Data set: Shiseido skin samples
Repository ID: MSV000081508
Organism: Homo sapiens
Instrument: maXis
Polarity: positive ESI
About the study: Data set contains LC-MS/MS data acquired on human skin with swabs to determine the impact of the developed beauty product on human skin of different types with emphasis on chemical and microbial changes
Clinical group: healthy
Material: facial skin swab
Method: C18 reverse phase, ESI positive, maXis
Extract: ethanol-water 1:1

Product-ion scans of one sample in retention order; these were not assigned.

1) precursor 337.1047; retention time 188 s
Mz: [114.101,155.112,183.095,187.048,258.002,303.178,316.032,319.236,321.157,337.106]
intensity: [0.19,0.15,0.13,0.25,0.12,0.18,0.18,0.16,0.16,1.00]

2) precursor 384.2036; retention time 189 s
Mz: [89.059,133.088,166.088,177.113,179.039,279.115,283.177,381.701,382.217,384.205]
intensity: [0.08,0.08,0.04,0.04,0.04,0.04,0.05,0.04,0.04,1.00]

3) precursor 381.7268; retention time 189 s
Mz: [89.057,133.087,171.131,210.122,218.094,232.132,233.076,252.077,265.165,373.213]
intensity: [0.37,1.00,0.33,0.36,0.33,0.39,0.42,0.28,0.29,0.66]

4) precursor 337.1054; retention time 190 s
Mz: [177.052,192.109,237.027,249.080,257.020,270.137,282.116,293.157,320.142,337.106]
intensity: [0.10,0.09,0.08,0.16,0.09,0.12,0.10,0.08,0.09,1.00]

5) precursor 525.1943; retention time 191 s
Mz: [107.086,151.076,181.052,182.055,325.089,329.099,343.101,464.502,469.236,522.962]
intensity: [0.23,0.17,1.00,0.41,0.36,0.19,0.51,0.21,0.18,0.25]

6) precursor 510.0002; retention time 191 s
Mz: [117.088,135.029,181.051,203.043,377.235,420.798,454.958,498.501,499.507,507.495]
intensity: [0.27,0.28,0.43,0.39,0.29,0.30,0.31,0.77,0.28,1.00]

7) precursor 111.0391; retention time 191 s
Mz: [79.017,88.022,92.941,97.028]
intensity: [1.00,0.76,0.60,0.16]

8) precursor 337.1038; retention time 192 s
Mz: [120.079,135.118,143.069,160.989,181.050,191.068,209.106,260.102,313.065,337.107]
intensity: [0.12,0.09,0.10,0.10,0.09,0.09,0.10,0.15,0.09,1.00]

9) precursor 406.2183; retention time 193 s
Mz: [167.090,232.139,269.012,283.173,285.839,367.744,395.213,403.710,404.207,406.218]
intensity: [0.07,0.09,0.09,0.12,0.08,0.10,0.07,0.12,0.08,1.00]

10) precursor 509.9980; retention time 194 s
Mz: [109.026,181.048,187.115,247.932,298.141,380.217,432.839,498.510,507.280,508.270]
intensity: [0.21,0.26,0.21,0.28,0.22,0.20,0.21,0.19,1.00,0.24]

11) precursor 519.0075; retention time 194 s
Mz: [86.098,247.934,325.822,498.491,507.493,507.994,509.993,516.262,517.164,519.005]
intensity: [0.40,0.31,0.36,0.48,1.00,0.31,0.36,0.66,0.35,0.49]

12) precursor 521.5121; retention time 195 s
Mz: [207.140,238.956,271.926,300.098,319.934,348.167,461.127,477.075,498.495,507.507]
intensity: [0.27,0.55,0.28,0.28,0.28,0.33,0.32,0.28,1.00,0.92]

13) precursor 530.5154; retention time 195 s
Mz: [177.104,254.180,257.194,287.150,348.190,414.245,472.101,498.492,507.499,519.994]
intensity: [0.28,0.26,0.31,0.31,0.28,0.28,0.26,0.39,1.00,0.39]

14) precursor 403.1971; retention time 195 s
Mz: [89.062,124.073,133.088,143.116,259.099,264.121,314.838,374.997,383.073,403.194]
intensity: [0.18,0.23,0.23,0.19,0.27,0.18,0.19,0.25,0.18,1.00]

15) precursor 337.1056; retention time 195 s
Mz: [120.081,167.068,277.990,290.921,292.164,308.040,319.892,335.142,335.180,337.102]
intensity: [0.20,0.20,0.21,0.20,0.20,0.20,0.21,0.21,0.19,1.00]

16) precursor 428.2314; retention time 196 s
Mz: [89.057,133.085,166.092,177.125,210.118,254.138,425.854,426.122,426.216,428.229]
intensity: [0.07,0.07,0.05,0.05,0.05,0.07,0.07,0.05,0.07,1.00]

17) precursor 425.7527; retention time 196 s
Mz: [89.063,133.090,177.111,181.047,232.130,362.845,389.230,397.232,403.703,407.300]
intensity: [0.49,1.00,0.65,0.60,0.54,0.47,0.49,0.46,0.48,0.47]

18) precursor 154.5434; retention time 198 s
Mz: [95.086,97.960,105.044,105.059,113.964,118.998,131.975,145.854,149.982]
intensity: [0.72,0.78,0.53,0.84,0.74,0.64,1.00,0.21,0.70]

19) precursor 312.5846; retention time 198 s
Mz: [173.112,176.032,181.051,197.009,206.071,215.018,254.973,267.052,295.053,301.077]
intensity: [0.37,0.37,1.00,0.47,0.39,0.86,0.40,0.67,0.79,0.94]

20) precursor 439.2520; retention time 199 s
Mz: [89.062,133.089,151.098,174.103,177.109,178.120,221.139,243.160,298.677,437.216]
intensity: [0.48,1.00,0.26,0.23,0.77,0.25,0.32,0.27,0.22,0.22]

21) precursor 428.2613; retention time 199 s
Mz: [89.059,133.085,155.100,177.112,206.998,283.180,286.137,415.269,426.167,426.268]
intensity: [1.00,0.63,0.20,0.47,0.16,0.26,0.18,0.16,0.18,0.21]

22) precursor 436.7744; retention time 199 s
Mz: [89.062,102.067,133.084,178.120,265.166,278.080,283.178,309.044,383.145,434.804]
intensity: [1.00,0.41,0.77,0.27,0.67,0.33,0.29,0.32,0.34,0.36]

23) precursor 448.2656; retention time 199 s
Mz: [89.061,133.089,167.110,233.076,241.042,258.027,319.135,359.382,371.110,407.083]
intensity: [0.94,0.79,0.50,1.00,0.63,0.49,0.69,0.48,0.46,0.53]

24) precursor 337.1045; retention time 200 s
Mz: [145.080,202.107,243.142,277.177,316.190,319.929,327.055,335.110,335.231,337.104]
intensity: [0.11,0.18,0.09,0.10,0.09,0.11,0.09,0.11,0.10,1.00]

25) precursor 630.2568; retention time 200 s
Mz: [175.075,181.047,211.134,253.142,268.083,343.104,518.287,551.008,616.828,630.250]
intensity: [0.38,0.70,0.38,0.56,0.86,0.71,0.42,0.36,0.35,1.00]

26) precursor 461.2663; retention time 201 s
Mz: [89.058,90.066,133.088,134.090,164.111,188.109,210.119,243.151,271.861,366.897]
intensity: [0.42,0.22,1.00,0.24,0.22,0.26,0.28,0.21,0.22,0.23]

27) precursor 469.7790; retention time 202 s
Mz: [89.062,133.086,290.142,309.185,360.365,369.969,461.263,461.775,467.280,467.653]
intensity: [0.51,0.58,0.43,0.33,0.41,0.42,1.00,0.48,0.32,0.37]

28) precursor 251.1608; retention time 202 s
Mz: [185.038,198.929,200.879,201.949,216.937,220.036,233.984,234.951,234.990,251.159]
intensity: [0.11,0.14,0.11,0.13,0.12,0.13,0.13,0.54,0.13,1.00]

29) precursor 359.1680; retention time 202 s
Mz: [157.065,167.070,263.863,283.088,319.110,326.104,336.900,357.195,357.287,359.165]
intensity: [0.20,0.32,0.24,0.19,0.24,0.20,0.20,0.24,0.20,1.00]

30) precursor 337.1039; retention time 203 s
Mz: [121.100,221.081,224.940,241.144,263.061,263.162,309.164,318.876,335.159,337.103]
intensity: [0.07,0.09,0.07,0.07,0.07,0.07,0.08,0.07,0.09,1.00]

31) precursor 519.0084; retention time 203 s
Mz: [192.072,211.177,408.889,476.678,480.502,494.798,498.488,499.294,507.502,517.297]
intensity: [0.40,0.62,0.42,0.40,0.45,0.41,0.69,0.44,0.96,1.00]

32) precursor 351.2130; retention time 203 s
Mz: [151.099,202.107,211.154,234.136,309.071,318.215,331.150,331.399,349.181,351.216]
intensity: [0.10,0.09,0.09,0.09,0.08,0.15,0.11,0.09,0.08,1.00]

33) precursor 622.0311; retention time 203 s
Mz: [171.117,225.944,247.944,285.949,289.946,309.160,377.315,393.974,539.997,622.028]
intensity: [0.13,0.13,0.13,0.12,0.13,0.12,0.14,0.12,0.13,1.00]

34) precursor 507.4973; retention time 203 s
Mz: [181.045,250.914,351.167,433.944,489.143,489.662,491.233,498.489,504.748,507.500]
intensity: [0.45,0.57,0.33,0.37,0.37,0.31,0.32,0.83,0.32,1.00]

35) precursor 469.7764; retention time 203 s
Mz: [87.041,89.059,110.075,133.085,177.113,186.117,239.146,342.892,411.139,461.259]
intensity: [0.21,0.79,0.18,1.00,0.39,0.19,0.21,0.17,0.16,0.21]

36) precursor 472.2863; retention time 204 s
Mz: [89.058,133.086,143.113,151.037,155.100,177.114,199.124,221.137,394.964,453.346]
intensity: [0.22,0.45,0.23,0.20,0.26,1.00,0.29,0.45,0.20,0.28]

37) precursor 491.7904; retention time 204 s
Mz: [89.060,133.084,177.106,233.071,333.057,342.133,392.368,420.225,441.890,483.791]
intensity: [1.00,0.72,0.30,0.37,0.32,0.30,0.32,0.30,0.34,0.56]

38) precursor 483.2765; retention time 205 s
Mz: [89.059,133.084,177.098,221.136,235.065,270.100,278.135,410.835,413.806,428.854]
intensity: [0.95,1.00,0.24,0.42,0.23,0.33,0.29,0.29,0.25,0.32]

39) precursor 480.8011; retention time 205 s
Mz: [89.059,107.073,177.113,178.118,264.075,267.157,332.870,413.237,428.857,478.268]
intensity: [0.54,0.55,1.00,0.64,0.63,0.51,0.50,0.68,0.62,0.65]

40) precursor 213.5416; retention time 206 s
Mz: [153.107,158.970,161.048,193.024,202.034,212.027]
intensity: [0.27,0.21,0.41,0.13,1.00,0.39]

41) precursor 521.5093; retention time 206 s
Mz: [224.999,386.287,390.203,425.166,433.949,451.291,498.493,507.496,517.707,519.027]
intensity: [0.21,0.23,0.22,0.22,0.22,0.22,0.95,1.00,0.23,0.31]

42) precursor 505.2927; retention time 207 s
Mz: [89.061,133.091,175.100,177.112,219.118,252.135,253.140,385.880,477.172,498.502]
intensity: [0.90,1.00,0.51,0.60,0.35,0.45,0.29,0.35,0.29,0.32]

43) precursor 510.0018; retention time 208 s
Mz: [111.082,177.112,199.124,324.884,343.126,368.859,411.940,443.859,498.490,507.502]
intensity: [0.25,0.25,0.28,0.29,0.27,0.37,0.26,0.28,0.45,1.00]

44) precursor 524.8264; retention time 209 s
Mz: [133.087,177.111,181.050,199.060,232.130,276.156,303.133,400.220,480.992,508.588]
intensity: [1.00,0.72,0.40,0.46,0.27,0.31,0.29,0.33,0.42,0.28]

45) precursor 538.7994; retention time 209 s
Mz: [115.075,181.047,209.883,241.983,479.144,514.321,526.984,535.291,536.822,538.799]
intensity: [0.08,0.10,0.10,0.08,0.08,0.09,0.12,0.09,0.10,1.00]

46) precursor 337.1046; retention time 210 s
Mz: [153.017,180.104,230.917,245.071,289.887,310.914,318.901,319.163,320.982,337.104]
intensity: [0.15,0.13,0.10,0.10,0.14,0.12,0.12,0.10,0.10,1.00]

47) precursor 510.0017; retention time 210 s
Mz: [185.096,344.829,416.237,435.335,436.823,480.508,481.580,498.496,507.498,507.994]
intensity: [0.26,0.25,0.23,0.23,0.24,0.25,0.31,0.35,1.00,0.43]

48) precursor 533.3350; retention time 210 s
Mz: [115.075,133.088,134.992,177.113,244.912,265.181,351.826,489.280,507.500,522.699]
intensity: [0.65,1.00,0.65,0.99,0.61,0.62,0.71,0.61,0.65,0.62]

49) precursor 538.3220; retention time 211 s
Mz: [89.060,132.077,133.085,134.087,177.107,181.048,221.136,222.139,534.149,538.320]
intensity: [0.47,0.15,1.00,0.19,0.45,0.17,0.14,0.14,0.22,0.28]

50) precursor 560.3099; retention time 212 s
Mz: [89.058,133.085,177.110,489.434,501.998,507.499,542.772,557.795,558.328,560.305]
intensity: [0.09,0.15,0.07,0.06,0.06,0.07,0.06,0.06,0.09,1.00]

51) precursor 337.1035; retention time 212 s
Mz: [99.048,149.098,195.123,196.997,263.091,277.139,291.122,313.153,329.890,337.108]
intensity: [0.10,0.08,0.06,0.08,0.08,0.07,0.07,0.07,0.09,1.00]

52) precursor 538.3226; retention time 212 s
Mz: [87.045,133.085,177.113,221.144,424.472,447.966,455.335,507.509,528.264,535.521]
intensity: [0.75,1.00,0.50,0.38,0.40,0.38,0.40,0.86,0.39,0.45]

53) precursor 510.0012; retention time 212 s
Mz: [150.970,181.051,229.927,343.103,382.665,480.801,498.496,507.260,507.495,507.995]
intensity: [0.26,0.93,0.26,0.32,0.26,0.26,1.00,0.40,0.88,0.25]

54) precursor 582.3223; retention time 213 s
Mz: [89.061,133.086,177.111,232.129,262.123,571.336,571.827,579.844,580.338,582.324]
intensity: [0.05,0.07,0.07,0.05,0.06,0.14,0.07,0.08,0.12,1.00]

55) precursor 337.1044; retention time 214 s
Mz: [123.081,131.046,160.998,174.928,202.106,229.870,289.142,297.086,309.936,337.106]
intensity: [0.14,0.13,0.11,0.10,0.10,0.10,0.10,0.10,0.16,1.00]

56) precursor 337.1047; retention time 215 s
Mz: [167.030,195.101,216.123,255.180,275.165,276.958,283.989,303.031,335.177,337.106]
intensity: [0.08,0.08,0.08,0.07,0.07,0.09,0.07,0.08,0.19,1.00]

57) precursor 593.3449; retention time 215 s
Mz: [89.060,133.087,175.094,177.112,188.104,196.124,283.173,327.204,354.213,463.247]
intensity: [0.78,0.84,0.15,1.00,0.21,0.13,0.27,0.21,0.13,0.12]

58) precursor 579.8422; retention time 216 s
Mz: [89.061,111.075,133.089,143.071,175.099,177.112,221.138,283.172,349.195,384.826]
intensity: [0.32,0.26,1.00,0.25,0.43,0.70,0.44,0.28,0.26,0.26]

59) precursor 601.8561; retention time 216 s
Mz: [89.058,129.108,133.086,175.098,177.110,177.131,213.062,221.137,537.169,593.858]
intensity: [0.28,0.19,1.00,0.16,0.48,0.34,0.17,0.22,0.16,0.24]

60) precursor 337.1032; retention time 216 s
Mz: [107.048,123.044,184.902,185.045,265.137,267.096,317.114,335.154,335.192,337.106]
intensity: [0.16,0.17,0.12,0.11,0.14,0.11,0.45,0.15,0.14,1.00]

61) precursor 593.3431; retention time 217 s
Mz: [133.085,213.132,232.127,241.073,283.170,307.169,349.198,371.106,477.209,574.992]
intensity: [1.00,0.27,0.35,0.26,0.66,0.63,0.27,0.27,0.24,0.27]

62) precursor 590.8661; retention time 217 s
Mz: [89.064,151.091,177.112,191.065,264.056,303.127,524.804,533.284,574.823,590.867]
intensity: [0.51,0.68,1.00,0.56,0.52,0.52,0.48,0.49,0.69,0.49]

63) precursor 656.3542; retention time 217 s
Mz: [163.099,187.109,207.048,233.068,317.109,613.649,623.839,624.886,634.330,656.357]
intensity: [0.39,0.48,0.32,0.40,0.32,0.42,0.41,0.33,0.50,1.00]

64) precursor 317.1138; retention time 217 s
Mz: [107.048,133.071,149.063,176.034,185.032,201.004,267.041,291.039,315.181,317.112]
intensity: [0.25,0.16,0.31,0.14,0.14,0.13,0.13,0.28,0.19,1.00]

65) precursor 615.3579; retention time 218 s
Mz: [133.086,181.048,206.145,212.126,221.138,223.157,232.137,346.181,485.894,564.682]
intensity: [1.00,0.92,0.91,0.82,0.89,0.80,0.96,0.82,0.87,0.85]

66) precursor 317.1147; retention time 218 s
Mz: [194.040,200.154,209.051,210.077,239.930,253.874,256.186,256.832,259.085,315.182]
intensity: [0.51,0.56,0.60,0.67,0.68,0.78,0.60,0.63,0.64,1.00]

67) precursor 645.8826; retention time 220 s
Mz: [89.058,133.086,177.111,313.118,415.260,420.974,467.283,637.873,643.406,645.881]
intensity: [0.18,1.00,0.48,0.18,0.16,0.14,0.14,0.18,0.25,0.65]

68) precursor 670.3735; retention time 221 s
Mz: [89.057,177.111,188.103,659.387,659.886,660.389,667.365,667.890,668.398,670.374]
intensity: [0.04,0.07,0.04,0.06,0.06,0.04,0.04,0.23,0.13,1.00]

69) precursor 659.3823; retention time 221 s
Mz: [89.060,133.088,177.092,177.114,188.100,221.137,265.163,283.176,561.274,637.368]
intensity: [0.84,0.56,0.52,1.00,0.62,0.62,0.58,0.39,0.42,0.39]

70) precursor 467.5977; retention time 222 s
Mz: [89.060,133.085,175.091,177.110,188.103,189.041,207.053,210.118,221.135,233.074]
intensity: [0.34,1.00,0.18,0.32,0.18,0.19,0.18,0.34,0.24,0.25]

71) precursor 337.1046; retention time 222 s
Mz: [158.105,179.109,197.955,319.974,321.171,321.892,335.129,335.177,335.217,337.106]
intensity: [0.07,0.08,0.06,0.07,0.08,0.08,0.11,0.08,0.11,1.00]

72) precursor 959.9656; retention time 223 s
Mz: [168.067,223.111,331.126,564.050,686.381,728.479,863.636,950.388,957.984,959.965]
intensity: [0.14,0.13,0.12,0.16,0.13,0.15,0.12,0.13,0.18,1.00]

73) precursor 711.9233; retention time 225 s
Mz: [89.058,117.089,131.072,133.086,177.109,221.140,283.179,327.197,709.025,709.956]
intensity: [0.82,0.37,0.40,1.00,0.80,0.82,0.36,0.50,0.41,0.71]

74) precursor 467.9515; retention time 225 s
Mz: [89.062,90.067,133.089,146.092,147.102,177.113,178.120,221.142,397.240,409.176]
intensity: [0.83,0.30,1.00,0.21,0.21,0.71,0.22,0.37,0.20,0.20]

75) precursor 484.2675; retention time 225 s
Mz: [89.059,117.092,133.086,134.089,177.111,188.105,221.139,283.172,287.178,484.264]
intensity: [0.44,0.08,1.00,0.12,0.70,0.06,0.11,0.13,0.06,0.08]

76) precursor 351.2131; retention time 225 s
Mz: [117.054,199.143,231.097,259.068,272.882,282.861,286.076,314.206,335.984,349.200]
intensity: [0.36,0.30,0.32,0.42,0.37,0.47,0.39,0.33,0.46,1.00]

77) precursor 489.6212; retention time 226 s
Mz: [89.060,131.070,133.086,164.101,177.112,199.094,199.127,221.141,265.165,283.177]
intensity: [0.85,0.10,1.00,0.11,0.99,0.10,0.16,0.41,0.10,0.14]

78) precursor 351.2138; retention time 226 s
Mz: [187.013,223.926,233.896,275.863,313.098,317.154,333.203,343.157,349.200,351.217]
intensity: [0.09,0.08,0.10,0.08,0.09,0.08,0.11,0.09,0.16,1.00]

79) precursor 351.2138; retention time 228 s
Mz: [193.115,260.892,260.924,273.067,295.198,300.140,322.893,336.107,349.201,351.215]
intensity: [0.05,0.05,0.07,0.04,0.05,0.04,0.05,0.07,0.05,1.00]

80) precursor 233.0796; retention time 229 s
Mz: [141.041,163.111,171.964,173.077,198.065,207.089,214.912,229.044,233.082]
intensity: [0.17,0.02,0.14,0.13,0.17,0.11,0.11,0.08,1.00]

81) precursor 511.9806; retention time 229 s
Mz: [89.059,133.086,177.111,221.137,223.143,265.162,283.175,327.198,364.217,498.485]
intensity: [0.57,0.99,1.00,0.39,0.13,0.28,0.21,0.19,0.13,0.27]

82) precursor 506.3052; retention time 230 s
Mz: [132.100,133.087,177.116,221.136,243.089,361.967,372.802,404.489,450.239,498.486]
intensity: [0.51,0.79,0.80,0.48,0.48,0.48,0.57,0.55,0.49,1.00]

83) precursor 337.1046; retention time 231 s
Mz: [201.111,226.009,231.114,245.972,267.116,279.902,317.854,329.362,335.191,337.106]
intensity: [0.09,0.11,0.10,0.11,0.10,0.09,0.11,0.08,0.16,1.00]

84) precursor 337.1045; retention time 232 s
Mz: [109.101,128.069,157.123,187.062,284.925,288.997,320.294,320.897,335.183,337.105]
intensity: [0.14,0.10,0.08,0.09,0.13,0.10,0.11,0.08,0.38,1.00]

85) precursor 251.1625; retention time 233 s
Mz: [133.087,135.107,176.088,179.073,204.180,216.939,232.933,234.952,240.930,251.162]
intensity: [0.04,0.05,0.05,0.04,0.04,0.06,0.05,0.20,0.05,1.00]

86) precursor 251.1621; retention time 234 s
Mz: [130.934,143.094,172.117,198.923,216.936,234.950,235.174,249.161,251.163]
intensity: [0.07,0.08,0.05,0.07,0.02,0.31,0.05,0.05,1.00]

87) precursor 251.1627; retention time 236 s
Mz: [198.930,203.031,213.940,215.985,216.938,222.939,232.931,233.152,234.953,251.160]
intensity: [0.15,0.09,0.09,0.09,0.10,0.08,0.16,0.11,0.17,1.00]

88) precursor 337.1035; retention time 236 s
Mz: [117.094,165.054,235.036,272.895,316.164,319.156,320.291,335.187,335.215,337.102]
intensity: [0.09,0.06,0.08,0.07,0.06,0.10,0.07,0.10,0.26,1.00]

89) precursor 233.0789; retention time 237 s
Mz: [165.990,199.135,203.095,214.924,217.109,233.080]
intensity: [0.09,0.12,0.11,0.16,0.09,1.00]

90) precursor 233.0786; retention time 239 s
Mz: [217.282,233.080]
intensity: [0.05,1.00]

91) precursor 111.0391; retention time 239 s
Mz: [78.950,88.023,88.043,97.027,100.031]
intensity: [0.28,0.96,0.40,1.00,0.63]

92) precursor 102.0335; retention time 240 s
Mz: [79.018,84.960,88.024,97.028]
intensity: [0.24,0.43,1.00,0.36]

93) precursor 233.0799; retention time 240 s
Mz: [139.072,168.096,201.951,233.080]
intensity: [0.28,0.11,0.09,1.00]

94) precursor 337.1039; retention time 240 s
Mz: [127.076,253.090,281.891,288.890,290.973,309.912,317.226,324.213,335.186,337.108]
intensity: [0.09,0.12,0.10,0.13,0.11,0.11,0.13,0.11,0.14,1.00]

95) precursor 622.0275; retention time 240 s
Mz: [102.066,228.907,230.004,269.932,393.969,459.273,477.983,521.275,600.045,622.033]
intensity: [0.08,0.08,0.06,0.06,0.10,0.06,0.06,0.09,0.06,1.00]

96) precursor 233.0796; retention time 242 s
Mz: [151.002,164.031,192.956,213.926,223.063,233.078]
intensity: [0.06,0.18,0.03,0.11,0.09,1.00]

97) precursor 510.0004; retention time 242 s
Mz: [89.062,124.079,133.086,177.115,279.886,297.236,371.222,498.491,507.502,508.493]
intensity: [0.18,0.19,0.34,0.26,0.18,0.17,0.28,0.75,1.00,0.26]

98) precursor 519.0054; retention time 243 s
Mz: [89.063,133.086,223.072,277.094,453.960,470.392,498.500,507.506,510.007,516.498]
intensity: [0.46,0.35,0.24,0.30,0.24,0.24,0.84,1.00,0.36,0.32]

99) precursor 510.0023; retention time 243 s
Mz: [175.091,217.088,281.182,341.410,367.209,498.484,503.245,507.495,507.988,508.303]
intensity: [0.46,0.49,0.44,0.44,0.44,0.93,0.62,1.00,0.46,0.64]

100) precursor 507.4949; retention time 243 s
Mz: [157.097,192.078,220.080,317.073,321.860,401.027,473.809,474.879,498.610,507.499]
intensity: [0.13,0.11,0.13,0.14,0.12,0.16,0.12,0.15,0.17,1.00]

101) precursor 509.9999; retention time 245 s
Mz: [173.014,181.048,247.923,361.924,376.965,433.934,498.502,499.023,507.505,507.997]
intensity: [0.40,0.30,0.31,0.33,0.30,0.33,0.64,0.31,1.00,0.35]

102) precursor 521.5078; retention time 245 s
Mz: [297.130,371.313,452.012,498.497,499.949,507.503,508.001,508.491,519.002,519.513]
intensity: [0.19,0.19,0.24,0.39,0.21,1.00,0.28,0.18,0.31,0.24]

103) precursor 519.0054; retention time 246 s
Mz: [129.102,133.090,227.179,345.064,453.978,498.493,501.066,507.495,515.696,516.221]
intensity: [0.31,0.16,0.16,0.18,0.19,0.45,0.18,1.00,0.16,0.17]

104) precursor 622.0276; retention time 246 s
Mz: [113.059,185.948,219.966,268.841,284.108,387.151,458.029,530.395,604.311,622.031]
intensity: [0.08,0.07,0.08,0.08,0.08,0.09,0.12,0.08,0.08,1.00]

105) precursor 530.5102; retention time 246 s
Mz: [322.976,414.269,453.132,454.814,493.454,500.805,507.500,514.320,516.529,528.656]
intensity: [0.29,0.31,0.26,0.31,0.28,0.63,1.00,0.34,0.30,0.29]

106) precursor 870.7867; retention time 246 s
Mz: [187.067,344.145,567.174,584.828,601.329,607.031,715.397,813.374,832.451,870.781]
intensity: [0.32,0.27,0.31,0.27,0.28,0.34,0.29,0.28,0.29,1.00]

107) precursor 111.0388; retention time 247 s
Mz: [79.017,79.033,97.030,99.018,101.032]
intensity: [1.00,0.78,0.53,0.98,0.33]

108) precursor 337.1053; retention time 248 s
Mz: [97.030,268.981,274.898,283.161,294.936,299.169,317.036,335.176,335.223,337.106]
intensity: [0.16,0.11,0.09,0.09,0.09,0.07,0.11,0.16,0.18,1.00]

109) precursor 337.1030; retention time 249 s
Mz: [94.980,143.105,189.044,234.858,252.868,328.849,330.383,335.186,335.217,337.107]
intensity: [0.11,0.11,0.09,0.09,0.13,0.09,0.11,0.11,0.39,1.00]

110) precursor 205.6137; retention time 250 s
Mz: [139.078,149.020,162.097,176.095,185.050,185.106,188.975,191.057,194.107,204.087]
intensity: [0.40,0.25,0.48,0.73,0.32,0.43,0.43,0.24,1.00,0.23]

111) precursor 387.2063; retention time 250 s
Mz: [243.905,269.107,271.091,288.110,301.939,316.846,348.900,351.175,369.194,387.208]
intensity: [0.13,0.14,0.11,0.11,0.13,0.15,0.13,0.13,0.42,1.00]

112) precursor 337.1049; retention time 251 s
Mz: [138.062,147.980,243.146,275.176,306.217,319.183,322.995,330.395,335.240,337.102]
intensity: [0.10,0.12,0.10,0.13,0.11,0.09,0.12,0.10,0.09,1.00]

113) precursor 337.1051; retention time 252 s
Mz: [93.078,268.132,273.045,276.277,277.136,289.089,316.926,318.905,335.222,337.103]
intensity: [0.10,0.12,0.07,0.07,0.06,0.08,0.07,0.07,0.17,1.00]

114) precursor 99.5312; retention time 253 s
Mz: [81.000,83.013,88.024,89.092]
intensity: [0.58,0.37,1.00,0.23]

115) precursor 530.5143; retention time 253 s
Mz: [191.164,237.116,254.124,324.055,328.377,330.050,498.501,500.142,507.511,516.518]
intensity: [0.42,0.33,0.38,0.35,0.66,0.32,1.00,0.49,0.41,0.52]

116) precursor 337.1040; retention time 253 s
Mz: [101.060,151.073,237.048,256.124,280.870,291.200,297.173,317.149,335.186,337.104]
intensity: [0.18,0.16,0.12,0.13,0.16,0.13,0.10,0.11,0.27,1.00]

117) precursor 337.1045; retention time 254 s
Mz: [225.182,237.108,257.104,281.186,290.908,311.063,335.184,335.217,335.239,337.104]
intensity: [0.21,0.13,0.18,0.21,0.16,0.18,0.20,0.14,0.17,1.00]

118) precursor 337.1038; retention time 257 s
Mz: [91.054,133.091,192.918,207.101,230.084,237.098,273.884,311.877,335.217,337.108]
intensity: [0.10,0.15,0.10,0.10,0.09,0.12,0.12,0.09,0.11,1.00]
